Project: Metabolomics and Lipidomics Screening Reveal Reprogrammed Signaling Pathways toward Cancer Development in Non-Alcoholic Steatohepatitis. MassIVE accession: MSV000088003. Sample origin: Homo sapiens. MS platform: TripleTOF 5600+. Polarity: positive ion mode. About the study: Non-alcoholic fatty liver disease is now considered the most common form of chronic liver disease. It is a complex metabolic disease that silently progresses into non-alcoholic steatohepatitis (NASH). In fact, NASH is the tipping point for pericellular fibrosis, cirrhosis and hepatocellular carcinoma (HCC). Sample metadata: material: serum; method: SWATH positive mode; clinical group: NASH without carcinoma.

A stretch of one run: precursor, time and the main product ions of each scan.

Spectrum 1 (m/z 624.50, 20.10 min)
peak_mz: [133.0856, 165.0920, 221.0856, 281.0481, 355.0705, 356.0761, 415.2611, 429.3724, 459.2848, 545.3425, 546.3555, 600.4597, 601.4732, 602.4030, 603.4081, 605.4156, 607.3702, 609.4450, 610.1879, 611.1896, 611.3660, 612.1857, 613.1799, 614.4604, 615.4305, 616.1749, 616.4385, 617.1799, 617.4406, 618.4474, 619.4355, 619.4894, 620.4553, 621.4039, 622.4077]
intensity: [179, 353, 197, 132, 700, 248, 190, 339, 244, 296, 163, 383, 368, 138, 360, 292, 281, 312, 842, 656, 208, 576, 147, 192, 372, 366, 137, 184, 261, 155, 278, 188, 158, 1000, 375]

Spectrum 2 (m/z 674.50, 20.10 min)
peak_mz: [184.0744, 429.0909, 430.0947, 503.3080, 616.1802, 650.4722, 651.4420, 652.4275, 653.3552, 653.4439, 655.3821, 656.3825, 656.4966, 657.3687, 657.4976, 658.4983, 659.3951, 661.3884, 662.3870, 662.4303, 663.4271, 664.3716, 664.4402, 665.4287, 666.4398, 667.4374, 670.4585, 672.4804]
intensity: [194, 122, 108, 109, 92, 86, 143, 117, 93, 166, 230, 100, 391, 173, 107, 98, 189, 703, 201, 117, 457, 85, 160, 1000, 567, 282, 76, 89]

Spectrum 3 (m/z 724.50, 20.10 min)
peak_mz: [184.0730, 307.2568, 665.2108, 701.4139, 701.5301, 702.5287, 703.4196, 703.5787, 704.4399, 704.5935, 705.4602, 706.4210, 706.5390, 709.4464, 710.4503, 711.4084, 713.2311, 713.4525, 714.4706, 715.4061, 715.4732, 716.5165, 717.5161, 718.5396, 719.4294, 719.5540, 721.4752, 722.5019]
intensity: [1000, 81, 87, 107, 90, 152, 75, 210, 191, 86, 129, 90, 111, 474, 348, 78, 108, 78, 132, 81, 163, 145, 178, 75, 82, 106, 124, 270]

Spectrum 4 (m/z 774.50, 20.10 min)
peak_mz: [184.0747, 185.0784, 737.4579, 738.4652, 753.4703, 754.5158, 756.5498, 757.5645, 758.2242, 758.5724, 759.5768, 760.5850, 761.5886, 762.5995, 767.4961, 768.5900, 769.5754, 770.5112, 770.5715, 771.5225, 772.5736]
intensity: [450, 86, 52, 20, 26, 27, 66, 42, 22, 1000, 563, 417, 153, 35, 25, 39, 29, 38, 23, 20, 33]

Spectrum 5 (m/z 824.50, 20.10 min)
peak_mz: [184.0741, 298.3503, 550.5167, 568.5508, 745.4857, 761.4563, 762.4588, 763.4685, 801.4780, 803.5316, 804.0367, 804.5456, 805.5597, 806.5682, 807.5640, 808.3947, 808.5852, 809.5836, 810.5956, 811.5967, 812.5864, 813.5522, 814.5640, 816.6038, 817.4547, 817.5548, 820.5227, 821.5231, 822.5363]
intensity: [574, 61, 73, 70, 55, 226, 54, 82, 62, 106, 86, 510, 258, 894, 433, 58, 896, 561, 796, 459, 245, 89, 60, 79, 82, 101, 1000, 659, 428]

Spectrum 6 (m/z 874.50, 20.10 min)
peak_mz: [487.3159, 603.5313, 660.4408, 796.5711, 798.5287, 799.5396, 850.5442, 851.4794, 851.6566, 853.5480, 854.5429, 855.5442, 856.5450, 857.5186, 857.5691, 859.5555, 860.5373, 861.5126, 862.5027, 863.5424, 864.6333, 865.5953, 866.5100, 866.6135, 868.4921, 868.6182, 869.5488, 870.0624, 870.5400, 870.6116, 871.5469, 872.5625]
intensity: [317, 417, 273, 327, 462, 417, 386, 295, 465, 419, 529, 543, 652, 357, 436, 342, 342, 296, 327, 436, 1000, 514, 281, 467, 390, 281, 610, 282, 251, 313, 328, 502]

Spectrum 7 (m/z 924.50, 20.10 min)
peak_mz: [466.3130, 467.3095, 505.3342, 509.2878, 525.2540, 542.2576, 547.2245, 548.3511, 563.2012, 583.2793, 821.5292, 901.5992, 902.0479, 903.5118, 903.6078, 904.5547, 906.2704, 906.6767, 907.2377, 907.3729, 907.6889, 908.6746, 911.6099, 912.6140, 913.0087, 913.6258, 914.6509, 915.5468, 917.5117, 917.6365, 918.5619, 919.5350, 921.5033, 922.0419, 922.4621, 922.6395]
intensity: [173, 122, 131, 110, 143, 114, 128, 109, 125, 132, 111, 176, 117, 111, 206, 135, 135, 1000, 112, 117, 359, 289, 171, 129, 141, 141, 118, 136, 112, 117, 106, 141, 118, 118, 218, 201]

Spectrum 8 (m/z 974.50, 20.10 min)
peak_mz: [466.3356, 481.3529, 487.3386, 489.3618, 497.3275, 501.2956, 503.3214, 504.3227, 506.3213, 519.3188, 521.3290, 524.3825, 525.2574, 526.2585, 527.3290, 529.3645, 530.3648, 531.3570, 532.3605, 547.3419, 548.3712, 549.3564, 562.3254, 563.2137, 796.5221, 954.4803, 956.6106, 957.6187, 963.6711, 965.5898, 966.5173, 966.6902, 967.5898, 969.5244, 971.9786, 972.6212]
intensity: [401, 306, 410, 320, 361, 534, 745, 404, 287, 317, 412, 293, 1000, 321, 426, 307, 510, 374, 348, 353, 326, 313, 384, 483, 360, 340, 429, 395, 502, 290, 380, 323, 793, 415, 381, 328]

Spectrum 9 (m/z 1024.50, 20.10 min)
peak_mz: [525.2659, 542.2734, 543.2812, 546.3234, 547.2325, 548.3533, 553.3010, 559.3028, 561.4253, 562.3397, 563.2177, 564.2157, 567.2965, 583.3130, 796.5361, 1000.5905, 1002.6094, 1003.5315, 1005.6509, 1007.6376, 1008.6945, 1009.6109, 1010.6650, 1011.5732, 1012.4943, 1013.6837, 1014.6260, 1014.8882, 1015.4787, 1015.6038, 1016.5665, 1018.6005, 1019.5520, 1019.6607, 1021.5804, 1022.6479]
intensity: [489, 406, 484, 515, 765, 557, 532, 414, 447, 416, 1000, 373, 416, 350, 320, 591, 514, 497, 577, 438, 356, 677, 419, 557, 360, 359, 519, 420, 398, 340, 319, 500, 398, 440, 363, 583]

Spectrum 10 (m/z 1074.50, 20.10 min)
peak_mz: [532.3797, 533.3533, 546.3436, 547.3311, 562.3180, 563.2154, 585.3334, 588.3379, 592.2828, 614.3011, 796.5128, 797.5372, 1050.6757, 1051.5770, 1051.7125, 1053.5085, 1053.6371, 1054.5551, 1058.5842, 1058.6985, 1059.0759, 1059.3563, 1062.6487, 1063.5955, 1063.6389, 1064.5961, 1065.6482, 1066.2488, 1066.4835, 1067.9637, 1068.9745, 1070.5366, 1071.4656, 1071.5983, 1071.7456, 1072.5562]
intensity: [526, 300, 589, 499, 362, 509, 331, 388, 333, 339, 603, 472, 345, 568, 345, 493, 521, 372, 447, 969, 396, 374, 446, 495, 375, 573, 524, 525, 447, 397, 374, 497, 398, 1000, 351, 476]

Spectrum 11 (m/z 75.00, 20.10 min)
peak_mz: [51.0239, 53.0022, 53.0378, 55.0537, 57.0688, 58.8714, 59.0484, 60.0482, 60.0788, 61.0286, 62.0328, 65.0359, 67.0549, 69.0431, 70.0632, 72.0424]
intensity: [49, 154, 72, 33, 25, 44, 1000, 109, 47, 117, 21, 55, 25, 141, 74, 35]

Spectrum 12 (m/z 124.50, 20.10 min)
peak_mz: [55.0543, 57.0683, 58.0323, 58.0655, 59.0500, 59.0726, 60.0488, 65.0401, 67.0534, 70.0664, 72.0807, 73.0648, 77.0399, 78.0352, 79.0560, 81.0699, 86.0587, 86.0967, 89.0592, 91.0539, 93.0593, 100.0753, 106.0650, 108.0810, 109.0112, 110.0595, 114.0930, 115.0567, 118.0867, 119.0321, 119.0860, 120.0508, 121.0294, 121.0993, 122.0592, 122.0984]
intensity: [54, 56, 59, 375, 417, 154, 81, 216, 70, 88, 129, 292, 75, 58, 53, 70, 52, 61, 59, 72, 95, 53, 84, 82, 48, 62, 95, 56, 1000, 66, 151, 68, 256, 64, 43, 232]

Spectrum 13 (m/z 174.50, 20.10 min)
peak_mz: [55.0563, 65.0399, 73.0659, 79.0555, 81.0703, 89.0617, 91.0551, 102.0932, 105.0718, 114.8944, 115.0592, 117.0610, 121.0276, 121.1008, 130.0650, 131.0849, 133.0697, 135.0444, 135.1077, 141.0705, 142.0680, 144.0761, 149.0254, 150.0258, 152.1492, 153.1375, 158.0913, 158.1555, 159.1564, 160.0773, 162.1129, 163.0427, 163.1238, 166.0916, 170.0967, 172.0976]
intensity: [77, 75, 84, 83, 105, 70, 109, 216, 106, 74, 117, 75, 88, 135, 91, 73, 67, 201, 157, 104, 79, 83, 564, 147, 79, 92, 122, 1000, 91, 74, 91, 122, 91, 82, 118, 115]

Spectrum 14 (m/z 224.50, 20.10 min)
peak_mz: [55.0551, 69.0699, 77.0378, 79.0535, 91.0532, 93.0692, 109.1007, 111.0445, 119.0830, 121.0294, 123.1183, 129.0699, 131.0867, 133.0939, 140.9979, 143.0830, 145.1009, 146.1026, 149.0232, 155.0770, 156.0730, 159.0641, 177.0579, 177.1260, 191.1667, 205.1598, 206.1635, 207.1730, 209.0456, 211.1736, 214.0877, 217.1110, 219.1745, 220.1819, 222.1093, 222.1584]
intensity: [79, 99, 84, 74, 108, 98, 93, 79, 149, 87, 75, 137, 82, 119, 82, 81, 107, 84, 1000, 91, 79, 205, 137, 77, 82, 572, 157, 74, 77, 136, 81, 132, 126, 259, 89, 82]

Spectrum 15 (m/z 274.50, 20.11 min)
peak_mz: [57.0704, 74.0968, 121.0290, 149.0233, 150.0268, 205.0871, 256.3013, 270.2749]
intensity: [30, 22, 42, 1000, 130, 57, 43, 22]

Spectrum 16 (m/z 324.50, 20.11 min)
peak_mz: [57.0691, 69.0692, 81.0677, 95.0850, 96.9495, 112.8952, 119.0837, 121.1002, 124.9812, 145.1006, 147.0774, 153.0125, 169.0850, 183.1095, 197.9265, 277.2179, 281.2474, 282.2527, 285.2430, 291.2339, 293.8730, 297.1893, 299.2595, 300.3500, 301.1419, 303.2462, 304.2978, 307.2278, 308.2563, 309.2431, 310.2455, 317.1167, 317.2480, 319.2799, 321.2425, 321.9004]
intensity: [109, 93, 119, 118, 174, 110, 103, 99, 141, 93, 211, 147, 203, 93, 1000, 229, 537, 174, 303, 100, 160, 151, 189, 203, 150, 102, 257, 143, 131, 337, 121, 204, 199, 195, 346, 203]

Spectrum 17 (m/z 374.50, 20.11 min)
peak_mz: [95.0861, 96.9488, 124.9809, 129.0528, 135.1154, 149.0244, 153.0123, 163.0756, 163.1472, 197.9280, 199.9257, 201.9220, 259.2062, 293.2284, 295.2421, 295.8700, 319.2635, 323.8999, 325.2524, 331.2632, 333.2814, 337.2712, 343.2554, 349.2754, 351.2974, 351.9307, 353.9194, 355.0653, 355.2762, 361.2752, 362.2924, 365.2145, 368.3077, 370.3020, 371.2198, 371.3033]
intensity: [164, 267, 271, 167, 183, 541, 182, 176, 173, 334, 1000, 339, 247, 187, 150, 200, 333, 268, 296, 464, 251, 197, 594, 348, 156, 538, 185, 165, 281, 367, 170, 163, 226, 155, 185, 261]

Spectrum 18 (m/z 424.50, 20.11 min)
peak_mz: [161.1341, 165.0933, 185.1263, 201.0451, 221.1533, 223.1711, 255.2066, 277.2169, 313.2567, 331.2651, 345.2831, 355.2643, 357.2826, 363.3305, 369.3004, 371.3023, 373.2856, 375.2946, 387.3203, 389.3395, 390.3437, 391.3091, 392.3283, 393.3120, 395.3187, 401.3057, 403.3439, 405.3408, 407.3553, 409.3256, 411.3133, 413.3408, 414.3457, 417.2434, 419.3196, 421.3348]
intensity: [263, 445, 333, 252, 272, 709, 249, 300, 343, 519, 245, 269, 274, 364, 238, 414, 442, 349, 663, 984, 266, 697, 266, 603, 300, 560, 622, 590, 239, 350, 425, 1000, 279, 330, 647, 557]

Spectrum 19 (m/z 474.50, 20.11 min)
peak_mz: [279.2325, 281.2503, 315.2330, 341.0201, 349.2406, 387.3269, 389.3442, 401.3422, 403.3575, 409.3110, 411.3287, 413.3424, 415.3302, 419.3318, 421.3329, 427.3228, 429.0932, 429.3397, 430.3423, 431.3553, 432.3562, 433.3480, 435.3499, 445.1205, 445.3366, 447.3493, 448.3485, 449.3644, 450.3665, 459.3563, 461.3305, 463.3436, 464.3456, 465.3605, 466.3400, 467.3627]
intensity: [283, 450, 195, 281, 241, 215, 197, 215, 206, 192, 472, 438, 271, 239, 189, 374, 271, 806, 321, 637, 276, 247, 247, 264, 587, 1000, 398, 673, 301, 207, 343, 692, 230, 983, 831, 490]

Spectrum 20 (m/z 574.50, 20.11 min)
peak_mz: [133.0857, 184.0735, 371.2220, 415.2531, 473.3242, 503.2564, 517.3772, 519.4112, 521.4167, 525.2504, 535.3964, 550.3860, 550.6225, 551.3884, 552.3957, 553.3901, 555.3639, 556.4445, 557.3776, 559.2917, 559.3945, 560.3284, 561.3258, 561.4068, 561.4832, 562.3290, 563.2036, 563.3340, 564.3395, 565.3463, 567.3452, 568.3433, 569.3143, 569.4240, 571.3336]
intensity: [185, 219, 229, 291, 450, 158, 207, 337, 279, 217, 215, 539, 331, 961, 287, 259, 181, 469, 304, 200, 380, 155, 329, 819, 169, 1000, 266, 599, 193, 230, 466, 199, 290, 215, 493]

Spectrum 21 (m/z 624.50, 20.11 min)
peak_mz: [133.0865, 165.0925, 221.0852, 355.0728, 356.0748, 415.2568, 429.3759, 430.3804, 459.2819, 545.3578, 600.4713, 601.4700, 602.4335, 603.4014, 604.4125, 605.4051, 606.3764, 607.3693, 608.4544, 609.4734, 610.1859, 611.1920, 611.3685, 612.1829, 612.3597, 613.1898, 613.3474, 615.3545, 615.4378, 616.1804, 617.3830, 617.4407, 619.4811, 620.4257, 621.4012, 622.4079]
intensity: [210, 402, 175, 565, 197, 183, 476, 151, 263, 231, 455, 424, 282, 200, 281, 674, 173, 207, 148, 180, 1000, 604, 260, 655, 148, 154, 260, 228, 221, 338, 150, 193, 421, 193, 930, 431]

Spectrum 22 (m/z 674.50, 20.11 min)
peak_mz: [133.0863, 184.0760, 341.0191, 355.0724, 429.0888, 431.0839, 616.1735, 639.4598, 650.4496, 651.4336, 653.3008, 653.4220, 654.4448, 655.3921, 656.4947, 657.3781, 657.4913, 658.3734, 658.5018, 659.4286, 661.3815, 662.3900, 663.4123, 664.4467, 665.4278, 666.4227, 667.2803, 667.4328, 668.4293, 669.3987, 670.4658, 671.4275, 672.4580, 674.5043]
intensity: [90, 216, 126, 100, 203, 85, 159, 106, 96, 135, 127, 265, 107, 266, 395, 215, 187, 116, 249, 249, 631, 318, 408, 182, 1000, 541, 102, 346, 163, 177, 86, 108, 109, 94]

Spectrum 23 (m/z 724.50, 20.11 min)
peak_mz: [184.0727, 185.0767, 307.2652, 675.4056, 701.3608, 701.4261, 702.5326, 703.5745, 704.5582, 705.4216, 705.5135, 705.5806, 706.5383, 707.4347, 708.4820, 709.4448, 710.4395, 710.5165, 711.4523, 713.4400, 714.4313, 715.4557, 716.4941, 717.4246, 717.5292, 720.4464, 720.5588, 721.4455, 722.4952, 722.5496]
intensity: [1000, 103, 79, 94, 145, 88, 148, 120, 137, 146, 86, 71, 220, 94, 95, 625, 218, 80, 187, 143, 92, 222, 268, 107, 109, 78, 112, 69, 113, 92]

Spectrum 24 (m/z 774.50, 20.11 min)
peak_mz: [184.0732, 185.0767, 737.4512, 738.4559, 753.4794, 754.5110, 756.5504, 757.5500, 758.2166, 758.5675, 759.5695, 760.5803, 761.5820, 762.5881, 766.5638, 768.5758, 769.5848, 770.5122, 771.5209, 772.5759]
intensity: [410, 56, 44, 27, 25, 24, 67, 26, 22, 1000, 504, 363, 133, 42, 35, 46, 29, 60, 20, 37]

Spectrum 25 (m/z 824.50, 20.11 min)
peak_mz: [184.0754, 307.2699, 758.5682, 761.4457, 782.5634, 789.4821, 800.5908, 802.4553, 802.5638, 803.5399, 804.0255, 804.5510, 805.5615, 806.5735, 807.5685, 808.5911, 809.4973, 809.5879, 810.6016, 811.6016, 812.5245, 812.6151, 815.5663, 816.5621, 818.5830, 819.5250, 819.6268, 820.5427, 821.5369, 822.5358]
intensity: [593, 62, 62, 189, 73, 67, 72, 79, 116, 139, 78, 368, 186, 655, 474, 945, 73, 419, 811, 519, 97, 138, 86, 83, 79, 83, 66, 1000, 479, 414]

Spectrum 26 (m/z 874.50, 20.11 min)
peak_mz: [507.3549, 603.5396, 720.3988, 797.5089, 815.5030, 850.5775, 851.5624, 852.4488, 852.5811, 853.4168, 853.5978, 854.5125, 854.6053, 855.5157, 855.5810, 856.4813, 856.5623, 857.0369, 858.5502, 859.5462, 859.6195, 860.3439, 861.4971, 862.5280, 863.0089, 864.6335, 865.5121, 865.6406, 868.5444, 869.4514, 869.5900, 870.0626, 870.4464, 870.5339, 871.5460, 872.5527]
intensity: [322, 404, 276, 510, 379, 867, 510, 315, 482, 287, 285, 618, 663, 570, 316, 391, 406, 375, 784, 286, 572, 407, 332, 286, 360, 1000, 849, 349, 393, 302, 409, 455, 363, 866, 409, 653]

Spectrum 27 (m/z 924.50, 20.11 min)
peak_mz: [487.3351, 525.2735, 546.3230, 563.2236, 591.2335, 657.2097, 796.5184, 889.6719, 900.4420, 900.5906, 901.5363, 902.5253, 902.9645, 903.5828, 905.5336, 906.2681, 906.5780, 906.6744, 907.3152, 907.5286, 907.6705, 908.6823, 909.6602, 910.2867, 911.5825, 911.6411, 912.4184, 913.5740, 913.6436, 914.5432, 915.0907, 921.4511, 922.0204, 922.5359, 922.6721, 924.5138]
intensity: [110, 120, 144, 140, 143, 122, 153, 135, 130, 217, 191, 170, 136, 158, 116, 144, 124, 1000, 172, 124, 769, 234, 200, 165, 288, 138, 111, 124, 137, 137, 137, 166, 145, 146, 110, 180]

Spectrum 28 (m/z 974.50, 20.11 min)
peak_mz: [465.3134, 487.3432, 503.3210, 505.3211, 509.2844, 519.3149, 524.3184, 525.2653, 530.3539, 531.3616, 532.3693, 546.3403, 547.2464, 547.3433, 563.2066, 566.2003, 615.3395, 900.2209, 951.5203, 952.6302, 953.9252, 957.6586, 961.6205, 963.4641, 964.6423, 965.4924, 965.6396, 969.5724, 969.6600, 970.6154, 971.6232, 972.6201, 974.5135]
intensity: [375, 448, 605, 486, 380, 385, 552, 771, 466, 388, 482, 661, 519, 346, 527, 400, 432, 402, 372, 416, 372, 375, 1000, 540, 460, 416, 334, 584, 542, 418, 523, 379, 440]

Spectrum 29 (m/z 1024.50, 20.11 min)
peak_mz: [505.3296, 521.3247, 527.2756, 530.3549, 531.3541, 543.3029, 545.3072, 546.3405, 547.2360, 547.3395, 548.3393, 549.3349, 550.4123, 561.4165, 562.3184, 563.2093, 564.2195, 565.2818, 567.3141, 583.3021, 1001.6321, 1007.6672, 1009.4275, 1009.5651, 1010.5749, 1010.7137, 1011.7216, 1012.6023, 1012.6811, 1013.5722, 1014.6151, 1015.5577, 1016.6826, 1017.4904, 1017.6387, 1020.6802]
intensity: [405, 518, 396, 384, 370, 432, 468, 579, 1000, 562, 626, 715, 404, 330, 618, 745, 538, 349, 429, 741, 546, 892, 379, 402, 403, 337, 337, 572, 338, 447, 465, 549, 339, 338, 320, 383]

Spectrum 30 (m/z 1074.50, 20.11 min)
peak_mz: [531.2808, 532.3616, 545.3318, 546.3374, 547.2383, 548.3515, 557.2612, 563.2122, 577.3975, 613.3098, 615.3480, 796.5153, 797.5352, 944.1799, 1034.8099, 1052.6622, 1053.9460, 1054.7323, 1054.8079, 1055.3093, 1056.6647, 1057.6835, 1059.5121, 1059.6256, 1060.7145, 1060.8202, 1062.8831, 1063.5588, 1063.7003, 1065.6968, 1066.7118, 1067.6566, 1068.6071, 1069.4159, 1070.9958, 1071.5610]
intensity: [420, 565, 615, 763, 573, 446, 553, 452, 522, 403, 402, 1000, 666, 498, 464, 677, 556, 939, 409, 471, 677, 444, 410, 469, 528, 587, 384, 767, 708, 588, 861, 713, 415, 473, 825, 651]

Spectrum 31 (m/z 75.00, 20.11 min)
peak_mz: [51.0253, 52.0140, 53.0018, 53.0383, 54.0393, 55.0530, 58.0312, 58.0634, 58.8784, 59.0486, 60.0456, 60.0797, 61.0329, 65.0370, 66.0404, 68.8250, 69.0440, 70.0613, 72.0784]
intensity: [22, 38, 228, 117, 26, 70, 21, 45, 34, 1000, 116, 38, 108, 28, 26, 23, 105, 55, 44]

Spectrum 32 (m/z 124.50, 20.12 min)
peak_mz: [55.0554, 57.0716, 58.0665, 59.0499, 59.0743, 60.0467, 61.0296, 65.0397, 66.0403, 67.0402, 69.0689, 72.0798, 73.0655, 77.0399, 78.0345, 79.0548, 89.0611, 91.0538, 93.0347, 93.0591, 97.0631, 100.0782, 103.0562, 106.0667, 107.0788, 108.0806, 109.0132, 113.0751, 114.0925, 118.0874, 119.0916, 120.0818, 121.0320, 121.1020, 122.0347, 122.0955]
intensity: [102, 59, 482, 1000, 238, 91, 80, 537, 67, 62, 59, 126, 239, 148, 126, 95, 92, 228, 79, 153, 96, 127, 103, 110, 210, 143, 101, 97, 87, 849, 195, 89, 422, 56, 101, 344]

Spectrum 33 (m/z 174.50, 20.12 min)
peak_mz: [59.0507, 65.0392, 67.0537, 69.0715, 73.0638, 79.0556, 89.0597, 91.0535, 93.0674, 102.0929, 105.0711, 107.0858, 112.8951, 115.0522, 121.0311, 128.0573, 130.1658, 133.0675, 135.0446, 135.1008, 149.0238, 150.0265, 152.1439, 153.1319, 155.1026, 156.0837, 157.0920, 158.0979, 158.1543, 159.1576, 161.1076, 162.1151, 163.0397, 163.1249, 170.0976, 172.1638]
intensity: [80, 105, 79, 85, 120, 93, 98, 159, 82, 139, 146, 80, 79, 97, 139, 84, 78, 107, 267, 163, 609, 84, 129, 163, 133, 151, 82, 144, 1000, 194, 87, 167, 165, 129, 147, 79]

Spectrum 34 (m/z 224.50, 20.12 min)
peak_mz: [67.0549, 77.0393, 81.0703, 91.0566, 93.0706, 95.0863, 109.1013, 117.0703, 119.0865, 121.0304, 121.1031, 129.0726, 131.0858, 133.1016, 145.1015, 149.0251, 150.0269, 155.0740, 159.0682, 161.1346, 163.1509, 173.0800, 177.0555, 177.1260, 178.1243, 186.0813, 203.1475, 205.0785, 205.1596, 206.1634, 207.0372, 207.1765, 214.0957, 217.1073, 219.1803, 220.1902]
intensity: [120, 116, 110, 152, 117, 123, 177, 114, 136, 129, 132, 172, 109, 124, 171, 1000, 153, 113, 160, 121, 122, 138, 120, 124, 114, 126, 156, 114, 809, 106, 123, 130, 133, 184, 236, 303]

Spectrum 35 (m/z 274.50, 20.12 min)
peak_mz: [57.0706, 121.0285, 149.0246, 150.0277, 205.0868, 256.3049, 270.2813]
intensity: [31, 32, 1000, 167, 62, 35, 30]

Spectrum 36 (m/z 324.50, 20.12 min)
peak_mz: [81.0696, 95.0826, 96.9492, 107.0850, 112.8948, 124.9792, 135.1160, 147.0785, 169.0847, 175.1471, 197.9268, 199.1641, 263.2369, 277.2186, 281.2448, 282.2524, 285.2405, 291.2330, 293.2115, 293.8687, 295.2291, 300.3519, 301.1388, 303.2488, 304.2990, 305.2438, 307.2306, 308.2490, 309.2383, 310.2397, 312.3434, 317.1182, 319.2992, 320.2983, 321.2387, 321.9001]
intensity: [162, 171, 212, 163, 173, 165, 178, 358, 309, 169, 1000, 153, 152, 316, 866, 191, 283, 227, 156, 228, 156, 247, 244, 222, 582, 211, 211, 165, 615, 151, 230, 246, 234, 162, 608, 239]

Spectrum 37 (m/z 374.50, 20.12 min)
peak_mz: [96.9517, 124.9818, 129.0562, 133.0946, 149.0231, 153.0136, 197.9283, 199.9258, 201.9221, 267.0009, 295.8706, 305.2553, 319.2670, 323.9043, 325.2514, 329.2595, 331.2648, 333.2827, 337.2675, 339.2721, 343.2592, 345.2730, 347.2635, 349.2723, 351.9330, 353.9314, 355.0753, 355.2667, 357.2793, 361.2742, 363.3141, 365.2112, 367.2690, 368.3109, 371.2347, 371.2975]
intensity: [335, 274, 148, 144, 507, 159, 225, 1000, 358, 149, 330, 170, 284, 185, 176, 137, 412, 138, 189, 146, 613, 264, 168, 280, 464, 227, 207, 272, 143, 240, 189, 138, 187, 155, 188, 177]

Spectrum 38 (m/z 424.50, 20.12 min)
peak_mz: [165.0909, 185.1204, 201.0462, 221.1512, 223.1693, 279.2305, 331.2638, 345.2768, 355.2673, 357.2808, 373.2792, 375.3006, 385.3148, 387.3233, 389.3428, 390.3445, 391.2975, 393.3037, 397.2997, 401.3080, 402.3296, 403.3320, 405.3349, 406.2643, 407.3329, 408.3191, 409.3185, 411.3200, 412.3238, 413.2678, 413.3396, 414.3384, 415.2942, 417.2384, 419.3144, 421.3355]
intensity: [365, 244, 243, 263, 564, 322, 403, 245, 323, 259, 428, 470, 280, 374, 1000, 376, 637, 455, 252, 259, 275, 625, 473, 239, 634, 272, 561, 567, 268, 284, 751, 462, 490, 462, 573, 777]

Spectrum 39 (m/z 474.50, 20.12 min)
peak_mz: [223.1711, 277.2186, 279.2321, 281.2487, 299.2550, 341.0197, 387.3284, 389.3403, 401.3326, 405.3418, 411.3275, 412.3323, 413.3445, 414.3474, 415.3364, 417.3391, 419.3469, 427.3245, 429.3382, 430.3407, 431.3557, 433.3345, 445.1208, 445.3333, 447.3490, 448.3485, 449.3641, 450.3665, 451.3502, 461.3251, 463.3439, 465.3597, 466.3329, 467.3656, 468.3652, 471.3358]
intensity: [188, 147, 212, 320, 208, 259, 215, 212, 282, 164, 452, 151, 348, 152, 147, 188, 205, 259, 836, 202, 500, 151, 191, 557, 1000, 411, 570, 274, 222, 268, 508, 668, 664, 301, 178, 180]

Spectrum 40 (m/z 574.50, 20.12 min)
peak_mz: [133.0869, 371.2285, 415.2497, 473.3232, 496.4268, 517.3768, 519.3998, 521.4158, 525.2566, 533.3882, 535.4009, 537.4126, 550.3874, 550.6279, 551.3900, 552.3864, 553.3847, 555.3693, 556.4359, 557.3749, 557.4457, 559.3867, 560.4069, 561.3044, 561.4112, 562.3301, 562.4024, 563.2156, 563.3304, 563.4009, 565.2072, 565.3514, 567.3339, 569.3235, 571.3397, 572.3448]
intensity: [321, 285, 394, 414, 335, 340, 604, 314, 370, 276, 246, 278, 614, 368, 895, 606, 475, 225, 892, 283, 289, 797, 223, 424, 1000, 751, 424, 400, 596, 334, 243, 537, 873, 464, 748, 290]
